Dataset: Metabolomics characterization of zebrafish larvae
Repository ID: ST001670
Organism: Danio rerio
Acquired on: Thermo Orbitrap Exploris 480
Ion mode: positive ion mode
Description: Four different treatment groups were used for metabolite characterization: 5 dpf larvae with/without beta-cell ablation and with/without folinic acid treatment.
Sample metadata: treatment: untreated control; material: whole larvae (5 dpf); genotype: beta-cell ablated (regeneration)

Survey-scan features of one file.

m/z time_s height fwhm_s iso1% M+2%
562.250 430 1.1e5 4 - -
786.165 430 1.1e5 3 - -
499.144 430 1.1e5 3 - -
382.161 430 9.0e4 4 - -
108.011 430 8.7e4 5 - -
259.093 430 7.9e4 3 - -
288.075 431 7.1e5 6 - -
378.134 431 4.5e5 3 - -
205.120 431 3.0e5 5 - -
273.145 431 2.8e5 5 - -
555.824 431 2.7e5 5 67 -
263.087 431 1.9e5 4 - -
552.106 431 1.8e5 3 - -
205.071 431 1.8e5 6 - -
358.136 431 1.8e5 4 - -
391.158 431 1.5e5 2 - -
304.114 431 1.4e5 3 - -
85.029 431 1.2e5 4 - -
493.130 431 1.2e5 3 - -
233.077 431 1.1e5 3 - -
359.124 431 8.7e4 5 - -
475.240 432 4.8e5 4 22 -
319.100 432 4.4e5 3 - -
176.055 432 3.0e5 3 - -
301.089 432 2.8e5 3 - -
384.115 432 2.4e5 3 - -
122.093 432 2.4e5 6 - -
206.066 432 2.4e5 5 - -
279.157 432 2.0e5 6 - -
156.032 432 1.9e5 5 - -
76.088 432 1.8e5 6 - -
327.130 432 1.5e5 3 - -
457.112 432 1.3e5 5 - -
252.073 432 1.2e5 5 - -
415.604 432 1.1e5 3 - -
134.045 432 1.1e5 3 - -
306.076 432 1.0e5 4 - -
122.082 432 9.3e4 9 - -
233.150 433 7.1e5 5 9 -
347.094 433 6.7e5 5 - -
199.044 433 5.2e5 4 - -
374.131 433 4.4e5 4 - -
229.105 433 2.9e5 7 - -
302.121 433 2.1e5 3 - -
363.126 433 1.9e5 3 - -
802.383 433 1.8e5 4 36 -
360.126 433 1.6e5 3 - -
478.157 433 1.4e5 4 - -
346.197 433 1.4e5 7 - -
215.018 433 1.3e5 4 - -
355.011 433 1.3e5 3 - -
316.187 433 1.2e5 19 - -
548.816 433 1.2e5 4 87 -
367.128 433 1.1e5 3 - -
357.008 433 8.9e4 3 - -
70.065 433 7.8e5 3 - -
364.129 433 7.2e5 4 - -
311.124 433 6.3e5 5 14 -
458.225 433 4.8e5 5 24 -
134.056 433 4.6e5 5 - -
194.102 433 3.6e5 8 - -
555.277 433 2.5e5 5 - -
788.367 433 2.5e5 4 41 -
279.101 433 1.8e5 5 - -
197.078 433 1.5e5 5 - -
401.061 433 1.5e5 4 - -
530.246 433 1.4e5 4 - -
523.164 433 1.2e5 5 - -
346.090 433 1.2e5 4 - -
343.160 433 1.1e5 4 - -
501.229 433 1.1e5 4 - -
377.202 433 1.0e5 4 - -
117.030 433 9.9e4 5 - -
241.085 433 9.7e4 4 - -
679.345 434 7.3e5 3 - -
141.066 434 4.6e5 11 - -
390.187 434 3.9e5 3 - -
378.205 434 3.7e5 4 - -
274.175 434 3.6e5 4 - -
678.342 434 3.3e5 4 - -
305.098 434 3.3e5 4 - -
213.123 434 3.2e5 6 - -
175.108 434 3.1e5 5 - -
461.224 434 3.0e5 3 27 -
74.096 434 2.9e5 59 - -
703.168 434 2.4e5 4 - -
546.277 434 2.0e5 3 - -
318.166 434 1.9e5 7 - -
372.151 434 1.9e5 4 - -
473.224 434 1.8e5 4 32 -
377.242 434 1.5e5 6 - -
677.339 434 1.2e5 3 - -
292.103 434 1.1e5 6 - -
604.283 434 9.1e4 3 - -
288.142 435 5.8e5 5 - -
310.113 435 4.6e5 4 - -
304.137 435 3.5e5 4 - -
556.260 435 2.8e5 5 36 -
274.092 435 2.2e5 4 - -
587.267 435 2.1e5 3 - -
